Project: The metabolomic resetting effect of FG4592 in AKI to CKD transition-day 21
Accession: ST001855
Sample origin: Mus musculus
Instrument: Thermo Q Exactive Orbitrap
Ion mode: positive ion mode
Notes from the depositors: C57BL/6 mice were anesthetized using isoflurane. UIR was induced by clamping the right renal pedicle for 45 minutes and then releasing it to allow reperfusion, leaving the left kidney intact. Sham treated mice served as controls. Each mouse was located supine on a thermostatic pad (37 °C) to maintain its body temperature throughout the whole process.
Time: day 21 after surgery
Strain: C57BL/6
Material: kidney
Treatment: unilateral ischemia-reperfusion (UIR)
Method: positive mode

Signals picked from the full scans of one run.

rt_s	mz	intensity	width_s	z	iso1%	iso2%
595	234.1	5.4e5	6	-	-	-
595	244.1	3.5e5	9	-	-	-
595	221.1	3.4e5	137	-	-	-
595	216.1	2.9e5	8	-	-	-
595	185.1	2.4e5	18	-	-	-
595	156.0	2.1e5	27	-	-	-
597	199.2	7.3e5	42	-	-	-
597	146.1	4.3e5	14	-	-	-
597	110.5	3.3e5	39	-	-	-
597	163.0	2.3e5	49	-	-	-
597	154.1	2.2e5	30	-	-	-
598	107.1	5.4e5	8	-	-	-
598	237.2	2.6e5	27	-	-	-
600	391.3	7.3e5	159	1	33	-
600	128.1	3.6e5	29	-	-	-
600	138.1	3.3e5	9	-	-	-
601	123.1	1.3e6	11	-	-	-
601	281.2	3.8e5	117	-	-	-
601	218.1	2.4e5	8	-	-	-
603	132.1	3.3e6	15	-	-	-
603	171.1	2.1e6	9	-	-	-
603	200.0	1.1e6	6	1	5	12
603	301.1	1.0e6	89	-	-	-
603	199.2	7.6e5	24	-	-	-
603	140.1	4.2e5	27	-	-	-
603	185.1	2.4e5	17	-	-	-
605	136.1	8.6e5	27	-	-	-
605	599.5	3.0e5	12	1	42	-
605	200.9	2.7e5	12	-	-	-
605	256.3	2.4e5	30	-	-	-
605	351.3	2.2e5	6	-	-	-
606	132.1	3.0e6	6	1	10	-
606	300.3	1.6e6	12	1	8	-
606	200.5	7.8e5	12	-	-	-
606	128.1	7.7e5	6	-	-	-
606	300.8	6.2e5	12	-	-	-
606	194.1	5.8e5	26	-	-	-
606	244.2	4.8e5	9	-	-	-
606	107.1	4.5e5	6	-	-	-
606	141.1	3.6e5	9	-	-	-
606	214.2	2.4e5	12	-	-	-
606	198.1	2.3e5	14	-	-	-
608	137.0	5.9e5	8	-	-	-
608	188.1	5.8e5	6	-	-	-
608	139.0	5.8e5	6	-	-	-
608	171.1	4.8e5	8	-	-	-
608	480.3	4.1e5	6	-	-	-
608	198.2	3.6e5	6	-	-	-
608	131.1	3.6e5	9	-	-	-
608	109.0	3.5e5	6	-	-	-
608	146.1	3.1e5	15	-	-	-
608	238.1	2.4e5	5	-	-	-
608	125.1	2.1e5	17	-	-	-
609	102.0	1.2e6	205	1	11	-
609	112.0	5.2e5	14	-	-	-
611	111.1	8.1e5	26	-	-	-
611	129.1	7.6e5	11	-	-	-
611	151.1	5.4e5	11	-	-	-
611	110.5	4.1e5	12	-	-	-
612	114.1	1.7e6	65	-	-	-
612	186.2	4.1e5	9	-	-	-
612	164.1	2.1e5	12	-	-	-
614	171.1	2.1e6	12	-	-	-
614	120.1	9.7e5	38	-	-	-
614	121.0	4.0e5	24	-	-	-
615	132.1	3.3e6	6	-	-	-
615	137.0	2.8e6	64	1	3	-
615	123.1	1.3e6	9	-	-	-
615	101.1	6.3e5	11	-	-	-
615	194.1	6.0e5	9	1	20	-
615	107.1	5.2e5	12	-	-	-
615	141.1	4.3e5	7	-	-	-
615	131.1	3.8e5	9	-	-	-
615	138.1	3.1e5	12	-	-	-
615	162.1	2.3e5	7	-	-	-
617	104.1	1.0e6	11	-	-	-
617	144.1	5.8e5	101	-	-	-
617	140.1	4.5e5	29	-	-	-
617	183.1	2.9e5	8	-	-	-
617	169.1	2.2e5	29	-	-	-
618	136.1	8.4e5	17	-	-	-
618	284.3	2.9e5	21	-	-	-
620	128.1	8.5e5	15	-	-	-
620	192.0	8.1e5	6	-	-	-
620	112.0	5.8e5	12	-	-	-
620	101.1	5.8e5	6	-	-	-
620	193.1	3.5e5	12	-	-	-
620	187.1	3.2e5	18	-	-	-
620	194.0	2.4e5	11	-	-	-
621	177.1	3.7e6	5	1	14	3
621	300.1	3.6e6	9	-	-	-
621	480.3	2.6e6	6	1	27	-
621	516.3	1.9e6	6	1	25	-
621	498.3	1.4e6	6	1	33	-
621	123.1	1.4e6	42	-	-	-
621	533.3	1.1e6	6	-	-	-
621	199.2	8.2e5	27	-	-	-
621	538.3	6.4e5	6	-	-	-
621	119.1	2.9e5	65	-	-	-
621	302.1	2.1e5	97	-	-	-
